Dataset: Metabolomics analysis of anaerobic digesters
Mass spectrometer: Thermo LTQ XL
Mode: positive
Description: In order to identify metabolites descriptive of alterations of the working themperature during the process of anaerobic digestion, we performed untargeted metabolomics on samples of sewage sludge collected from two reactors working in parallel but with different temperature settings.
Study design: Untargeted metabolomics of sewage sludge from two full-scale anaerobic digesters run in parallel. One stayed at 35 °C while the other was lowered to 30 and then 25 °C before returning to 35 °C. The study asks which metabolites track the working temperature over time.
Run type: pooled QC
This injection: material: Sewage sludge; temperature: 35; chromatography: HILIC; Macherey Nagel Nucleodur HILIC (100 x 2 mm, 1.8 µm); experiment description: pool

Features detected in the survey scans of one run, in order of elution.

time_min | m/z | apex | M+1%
3.88 | 424.363 | 8.9e3 | -
3.90 | 60.044 | 3.8e5 | -
3.90 | 59.060 | 3.0e5 | -
3.90 | 268.097 | 1.2e4 | -
3.91 | 114.091 | 1.0e4 | -
3.94 | 195.122 | 1.3e4 | -
3.96 | 60.044 | 3.4e5 | -
3.96 | 274.267 | 1.4e4 | -
3.98 | 181.027 | 1.1e4 | -
3.98 | 187.144 | 1.0e4 | -
4.01 | 60.044 | 3.6e5 | -
4.01 | 59.060 | 2.6e5 | -
4.01 | 64.015 | 2.1e5 | -
4.01 | 118.086 | 2.4e4 | -
4.02 | 88.075 | 2.6e5 | -
4.04 | 389.257 | 1.3e4 | -
4.05 | 274.267 | 1.6e4 | -
4.05 | 286.106 | 1.1e4 | -
4.08 | 88.075 | 2.6e5 | -
4.10 | 59.060 | 2.8e5 | -
4.10 | 144.982 | 1.9e5 | -
4.10 | 114.091 | 1.5e4 | -
4.10 | 230.175 | 1.2e4 | -
4.10 | 129.065 | 1.1e4 | -
4.11 | 64.015 | 2.5e5 | -
4.11 | 168.933 | 8.6e3 | -
4.13 | 388.254 | 6.2e4 | -
4.13 | 162.946 | 1.6e4 | -
4.13 | 274.266 | 1.5e4 | -
4.13 | 286.106 | 1.2e4 | -
4.13 | 409.183 | 1.1e4 | -
4.13 | 266.088 | 1.0e4 | -
4.14 | 159.043 | 9.8e4 | -
4.16 | 333.263 | 1.3e4 | -
4.19 | 253.093 | 1.1e4 | -
4.22 | 60.044 | 3.3e5 | -
4.24 | 59.060 | 2.6e5 | -
4.24 | 380.191 | 1.0e4 | -
4.24 | 216.159 | 8.3e3 | -
4.25 | 242.080 | 2.9e4 | -
4.25 | 258.242 | 2.4e4 | 15
4.25 | 151.096 | 1.6e4 | -
4.27 | 372.036 | 2.2e4 | -
4.27 | 137.048 | 1.2e4 | -
4.27 | 137.043 | 1.1e4 | -
4.30 | 60.044 | 3.3e5 | 1
4.30 | 74.096 | 4.3e4 | -
4.30 | 83.060 | 3.0e4 | -
4.30 | 370.295 | 2.8e4 | -
4.30 | 408.368 | 7.8e3 | -
4.31 | 259.107 | 9.6e3 | -
4.36 | 274.279 | 2.0e4 | -
4.36 | 111.066 | 1.3e4 | -
4.36 | 81.044 | 8.3e3 | -
4.38 | 60.044 | 3.9e5 | -
4.38 | 378.321 | 1.1e4 | -
4.39 | 64.015 | 2.8e5 | 1
4.39 | 144.982 | 2.7e5 | -
4.39 | 302.305 | 2.2e4 | -
4.39 | 391.284 | 8.4e3 | -
4.41 | 179.972 | 2.1e4 | -
4.42 | 159.043 | 1.1e5 | -
4.44 | 88.075 | 2.7e5 | -
4.44 | 164.110 | 2.2e5 | -
4.44 | 228.196 | 9.0e3 | -
4.45 | 69.044 | 1.1e5 | -
4.47 | 59.060 | 3.3e5 | -
4.47 | 143.081 | 1.1e4 | -
4.48 | 88.075 | 2.9e5 | -
4.48 | 165.113 | 1.2e4 | -
4.48 | 129.066 | 7.8e3 | -
4.50 | 59.060 | 3.1e5 | -
4.50 | 300.053 | 1.4e4 | -
4.51 | 287.117 | 8.4e4 | -
4.51 | 274.267 | 2.2e4 | 28
4.51 | 350.290 | 8.1e3 | -
4.51 | 289.113 | 7.9e3 | -
4.53 | 350.326 | 9.9e3 | -
4.54 | 263.010 | 1.1e4 | -
4.54 | 141.032 | 8.4e3 | -
4.56 | 165.113 | 1.1e4 | -
4.58 | 144.982 | 3.2e5 | -
4.59 | 152.056 | 2.4e4 | -
4.59 | 515.243 | 1.9e4 | -
4.59 | 516.246 | 1.0e4 | -
4.59 | 283.026 | 9.2e3 | -
4.61 | 83.060 | 2.6e4 | -
4.62 | 60.044 | 3.9e5 | -
4.62 | 137.045 | 3.6e5 | 3
4.62 | 112.050 | 2.1e5 | -
4.62 | 142.016 | 5.5e4 | -
4.62 | 274.267 | 2.6e4 | -
4.62 | 286.106 | 1.2e4 | -
4.62 | 251.069 | 9.0e3 | -
4.62 | 89.079 | 9.0e3 | -
4.64 | 59.060 | 3.2e5 | -
4.64 | 286.120 | 1.2e4 | -
4.67 | 60.044 | 3.5e5 | -
4.67 | 164.110 | 2.5e5 | -
4.67 | 269.080 | 3.3e4 | -
4.67 | 200.902 | 2.2e4 | -
4.67 | 112.895 | 1.4e4 | -
4.67 | 103.955 | 1.3e4 | -
4.67 | 206.025 | 8.0e3 | -
4.68 | 251.077 | 1.1e4 | -
4.70 | 166.072 | 1.3e4 | -
4.70 | 397.294 | 7.9e3 | -
4.73 | 112.050 | 4.2e5 | -
4.73 | 274.268 | 5.1e4 | -
4.74 | 159.043 | 9.4e4 | -
4.74 | 268.099 | 1.1e4 | -
4.74 | 274.289 | 9.8e3 | -
4.74 | 325.072 | 9.7e3 | -
4.74 | 95.024 | 8.5e3 | -
4.76 | 60.044 | 3.9e5 | -
4.76 | 88.075 | 2.5e5 | -
4.78 | 59.060 | 3.3e5 | -
4.78 | 64.015 | 2.6e5 | -
4.78 | 111.066 | 2.6e4 | -
4.78 | 286.106 | 1.1e4 | -
4.78 | 433.283 | 1.1e4 | -
4.78 | 300.965 | 1.0e4 | -
4.79 | 144.982 | 3.9e5 | 3
4.79 | 210.079 | 1.1e4 | -
4.79 | 168.933 | 1.0e4 | -
4.81 | 129.065 | 9.8e3 | -
4.84 | 286.120 | 1.4e4 | -
4.84 | 80.948 | 8.1e3 | -
4.85 | 386.238 | 1.9e4 | -
4.85 | 182.948 | 1.5e4 | -
4.85 | 198.923 | 1.2e4 | -
4.85 | 113.071 | 8.7e3 | -
4.85 | 213.054 | 8.2e3 | -
4.87 | 199.038 | 8.0e3 | -
4.88 | 60.044 | 3.8e5 | -
4.88 | 146.980 | 1.3e5 | -
4.88 | 288.110 | 6.4e4 | 10
4.88 | 166.974 | 1.5e4 | -
4.88 | 526.430 | 1.4e4 | -
4.88 | 286.107 | 1.1e4 | -
4.88 | 275.270 | 1.1e4 | -
4.88 | 199.180 | 8.5e3 | -
4.90 | 144.982 | 4.1e5 | -
4.90 | 274.279 | 3.7e4 | -
4.90 | 268.097 | 2.1e4 | -
4.90 | 112.048 | 2.0e4 | -
4.90 | 279.159 | 1.3e4 | -
4.90 | 372.347 | 8.9e3 | -
4.90 | 408.368 | 7.8e3 | -
4.91 | 164.110 | 2.6e5 | -
4.91 | 287.116 | 7.7e4 | -
4.91 | 177.032 | 3.0e4 | -
4.91 | 161.092 | 1.7e4 | -
4.91 | 326.067 | 8.7e3 | -
4.94 | 88.075 | 2.4e5 | -
4.94 | 152.959 | 1.8e4 | -
4.94 | 162.946 | 1.6e4 | -
4.94 | 103.955 | 1.4e4 | -
4.96 | 152.056 | 2.7e5 | -
4.96 | 274.267 | 4.3e4 | -
4.96 | 112.048 | 1.9e4 | -
4.96 | 453.209 | 1.2e4 | -
4.96 | 286.123 | 1.1e4 | -
4.96 | 288.117 | 1.0e4 | -
4.96 | 141.032 | 9.2e3 | -
4.96 | 275.283 | 8.2e3 | -
4.97 | 371.298 | 1.1e4 | -
4.99 | 432.280 | 3.5e4 | -
4.99 | 404.249 | 1.5e4 | -
5.03 | 59.060 | 3.6e5 | -
5.03 | 175.107 | 1.4e4 | -
5.03 | 81.044 | 8.7e3 | -
5.05 | 64.015 | 3.2e5 | -
5.05 | 88.075 | 2.3e5 | 3
5.06 | 294.154 | 1.3e4 | -
5.06 | 415.324 | 9.7e3 | -
5.08 | 287.116 | 6.8e4 | -
5.08 | 277.128 | 9.1e3 | -
5.11 | 452.394 | 8.6e3 | -
5.12 | 181.028 | 1.5e4 | -
5.12 | 113.047 | 1.3e4 | -
5.14 | 274.279 | 5.4e4 | -
5.14 | 118.086 | 2.0e4 | -
5.14 | 103.955 | 1.1e4 | -
5.17 | 144.982 | 3.8e5 | -
5.17 | 59.060 | 3.4e5 | -
5.17 | 414.321 | 2.7e4 | -
5.17 | 371.298 | 8.1e3 | -
5.22 | 274.267 | 4.5e4 | 28
5.22 | 112.048 | 3.9e4 | -
5.22 | 112.047 | 2.5e4 | -
5.22 | 228.102 | 1.4e4 | -
5.23 | 228.103 | 1.4e4 | -
5.25 | 112.049 | 4.0e4 | -
5.25 | 268.099 | 2.1e4 | -
5.25 | 286.107 | 1.1e4 | -
5.25 | 131.081 | 8.4e3 | -
5.25 | 228.088 | 8.3e3 | -
5.26 | 331.046 | 1.5e4 | -
5.28 | 228.092 | 1.4e4 | -
5.28 | 325.073 | 9.0e3 | -
5.28 | 103.945 | 7.9e3 | -
5.29 | 229.101 | 9.3e4 | -
5.29 | 233.915 | 2.7e4 | -
5.29 | 448.276 | 1.3e4 | -
5.29 | 274.254 | 9.9e3 | -
5.29 | 274.250 | 8.1e3 | -
5.31 | 235.913 | 2.4e4 | -
5.31 | 268.096 | 1.5e4 | -
5.31 | 254.175 | 9.2e3 | -
5.32 | 80.993 | 1.1e4 | -
5.32 | 317.030 | 1.1e4 | -
5.32 | 388.253 | 9.2e3 | -
5.32 | 274.238 | 8.1e3 | -
5.34 | 164.110 | 4.0e5 | -
5.34 | 430.264 | 1.6e4 | -
5.34 | 364.306 | 1.0e4 | -
5.35 | 276.281 | 3.3e4 | -
5.35 | 113.071 | 1.3e4 | -
5.35 | 103.955 | 1.1e4 | -
5.35 | 324.845 | 1.1e4 | -
5.35 | 242.113 | 8.3e3 | -
5.37 | 144.982 | 3.4e5 | -
5.37 | 339.141 | 3.4e4 | -
5.37 | 126.066 | 8.2e3 | -
5.38 | 274.269 | 3.1e4 | -
5.38 | 112.016 | 8.7e3 | -
5.40 | 60.044 | 3.5e5 | -
5.40 | 64.015 | 2.7e5 | -
5.40 | 514.207 | 1.1e4 | -
5.41 | 268.097 | 2.3e4 | -
5.41 | 113.047 | 1.4e4 | -
5.41 | 205.118 | 1.1e4 | -
5.41 | 325.072 | 1.0e4 | -
5.41 | 143.081 | 9.1e3 | -
5.41 | 269.101 | 8.5e3 | -
5.43 | 80.993 | 1.2e4 | -
5.43 | 390.037 | 1.1e4 | -
5.44 | 69.044 | 1.2e5 | -
5.44 | 274.280 | 3.3e4 | -
5.44 | 111.066 | 3.2e4 | -
5.46 | 268.099 | 1.1e4 | -
5.46 | 330.336 | 8.5e3 | -
5.47 | 274.281 | 2.5e4 | -
5.47 | 373.050 | 1.3e4 | -
5.47 | 96.921 | 1.1e4 | -
5.47 | 432.281 | 1.1e4 | -
5.47 | 168.933 | 1.0e4 | -
5.49 | 287.117 | 8.7e4 | -
5.49 | 495.194 | 8.4e4 | 17
5.49 | 590.425 | 1.8e4 | -
5.49 | 457.194 | 1.2e4 | -
5.50 | 229.095 | 1.0e4 | -
5.50 | 275.271 | 9.6e3 | -
5.50 | 112.033 | 8.6e3 | -
5.50 | 394.353 | 8.1e3 | -
5.52 | 266.054 | 8.2e4 | 16
5.52 | 513.203 | 5.2e4 | -
5.52 | 140.001 | 2.3e4 | -
5.52 | 124.086 | 1.5e4 | -
5.52 | 274.289 | 9.5e3 | -
5.53 | 101.071 | 1.2e5 | -
5.53 | 371.052 | 2.7e4 | -
5.53 | 112.053 | 2.6e4 | -
5.53 | 165.113 | 1.8e4 | -
5.53 | 228.092 | 1.2e4 | -
5.53 | 130.159 | 1.2e4 | -
5.53 | 105.042 | 1.1e4 | -
5.55 | 88.075 | 1.7e5 | -
5.55 | 83.060 | 2.2e4 | -
5.55 | 326.066 | 1.0e4 | -
5.55 | 453.324 | 8.8e3 | -
5.56 | 319.303 | 2.7e4 | -
5.56 | 535.200 | 2.2e4 | -
5.56 | 242.113 | 8.4e3 | -
5.56 | 112.067 | 8.1e3 | -
5.58 | 103.955 | 1.3e4 | -
5.58 | 435.327 | 9.1e3 | -
5.59 | 104.992 | 4.3e4 | -
5.59 | 379.147 | 3.1e4 | -
5.59 | 181.028 | 2.2e4 | -
5.59 | 153.053 | 2.0e4 | -
5.59 | 152.959 | 1.7e4 | -
5.59 | 165.109 | 1.7e4 | -
5.59 | 113.047 | 1.5e4 | -
5.59 | 207.159 | 1.2e4 | -
5.59 | 135.024 | 9.1e3 | -
5.61 | 318.300 | 1.4e5 | -
5.61 | 553.209 | 3.2e4 | -
5.61 | 114.091 | 1.6e4 | -
5.62 | 166.974 | 1.4e4 | -
5.62 | 81.044 | 1.3e4 | -
5.62 | 325.072 | 1.2e4 | -
5.62 | 269.101 | 1.2e4 | -
5.62 | 457.196 | 1.2e4 | -
5.62 | 80.948 | 8.0e3 | -
5.64 | 246.243 | 1.9e4 | -
5.64 | 165.113 | 1.7e4 | -
5.65 | 81.988 | 5.8e4 | -
5.65 | 498.400 | 1.9e4 | -
5.65 | 477.332 | 1.1e4 | -
5.68 | 190.012 | 2.8e4 | -
5.68 | 179.972 | 1.2e4 | -
5.68 | 290.086 | 9.8e3 | -
5.68 | 126.066 | 9.6e3 | -
5.68 | 288.118 | 8.9e3 | -
5.70 | 491.299 | 3.8e5 | 20
5.70 | 64.015 | 2.0e5 | -
5.70 | 453.332 | 2.3e4 | -
5.70 | 453.357 | 1.9e4 | -
5.70 | 286.108 | 1.1e4 | -
5.70 | 286.120 | 1.1e4 | -
5.70 | 529.198 | 1.0e4 | -
5.70 | 286.106 | 8.9e3 | -
5.71 | 453.327 | 2.1e4 | -
5.71 | 268.099 | 1.7e4 | -
5.71 | 268.110 | 8.4e3 | -
5.73 | 153.060 | 6.4e4 | -
5.73 | 124.086 | 1.5e4 | -
5.73 | 81.520 | 1.2e4 | -
5.73 | 325.073 | 1.1e4 | -
5.74 | 244.093 | 2.9e5 | -
5.74 | 511.395 | 6.3e4 | 34
5.74 | 476.306 | 4.0e4 | 38
5.74 | 511.189 | 1.4e4 | -
5.76 | 306.060 | 2.1e5 | 10
5.76 | 114.091 | 1.9e4 | -
5.77 | 60.044 | 2.8e5 | -
5.77 | 64.015 | 2.5e5 | -
5.77 | 101.071 | 1.8e5 | -
5.77 | 254.175 | 3.7e4 | -
5.77 | 471.182 | 3.3e4 | 29
5.77 | 183.062 | 1.8e4 | -
5.77 | 290.086 | 1.5e4 | -
5.77 | 453.333 | 1.3e4 | -
5.77 | 95.024 | 7.9e3 | -
5.79 | 69.044 | 1.3e5 | -
5.79 | 83.060 | 2.3e4 | -
5.79 | 142.016 | 1.6e4 | -
5.79 | 497.235 | 1.3e4 | -
5.82 | 165.109 | 2.5e4 | -
5.82 | 474.290 | 1.7e4 | -
5.82 | 356.352 | 1.6e4 | -
5.82 | 468.389 | 1.0e4 | -
5.82 | 326.157 | 9.4e3 | -
5.83 | 286.310 | 1.8e4 | -
5.83 | 362.326 | 8.8e3 | -
5.85 | 326.378 | 1.7e5 | 22
5.85 | 118.086 | 4.1e4 | -
5.85 | 286.150 | 2.2e4 | -
5.85 | 326.066 | 1.2e4 | -
5.85 | 168.933 | 9.2e3 | -
5.86 | 74.096 | 5.1e4 | -
5.86 | 342.212 | 3.0e4 | -
5.86 | 360.223 | 2.2e4 | -
5.86 | 325.073 | 1.7e4 | -
5.86 | 103.955 | 8.1e3 | -
5.88 | 60.044 | 2.6e5 | -
5.88 | 245.096 | 2.0e4 | -
5.89 | 104.992 | 4.8e4 | -
5.89 | 200.902 | 1.8e4 | -
5.89 | 288.253 | 1.7e4 | -
5.89 | 120.966 | 1.5e4 | -
5.89 | 114.893 | 1.5e4 | -
5.89 | 493.297 | 1.1e4 | -
5.89 | 137.045 | 1.1e4 | -
5.89 | 398.002 | 8.0e3 | -
5.91 | 111.066 | 2.4e4 | -
5.91 | 279.159 | 1.0e4 | -
5.92 | 381.152 | 1.3e4 | -
5.92 | 363.141 | 1.1e4 | -
5.94 | 104.992 | 3.4e4 | -
5.94 | 112.895 | 2.8e4 | -
5.94 | 308.096 | 1.5e4 | -
5.95 | 101.071 | 2.5e5 | -
5.95 | 282.048 | 3.7e4 | -
5.95 | 83.060 | 2.3e4 | -
5.95 | 60.063 | 9.4e3 | -
5.95 | 205.874 | 8.9e3 | -
5.97 | 333.334 | 1.1e4 | -
5.97 | 521.335 | 9.7e3 | -
6.00 | 112.050 | 3.8e5 | -
6.00 | 60.044 | 2.8e5 | -
6.00 | 487.178 | 1.3e4 | -
6.00 | 113.070 | 9.4e3 | -
6.01 | 332.331 | 6.0e4 | -
6.01 | 356.388 | 4.8e4 | 24
6.01 | 270.315 | 3.7e4 | 20
6.01 | 176.139 | 1.6e4 | -
6.03 | 101.071 | 2.9e5 | -
6.05 | 260.222 | 8.1e3 | -
6.06 | 302.305 | 6.0e4 | 21
6.06 | 104.992 | 3.0e4 | -
6.06 | 111.066 | 2.0e4 | -
6.06 | 120.966 | 1.5e4 | -
6.06 | 340.357 | 8.4e3 | -
6.06 | 113.071 | 8.0e3 | -
6.08 | 81.988 | 1.5e4 | -
6.08 | 96.921 | 1.0e4 | -
6.08 | 302.269 | 1.0e4 | -
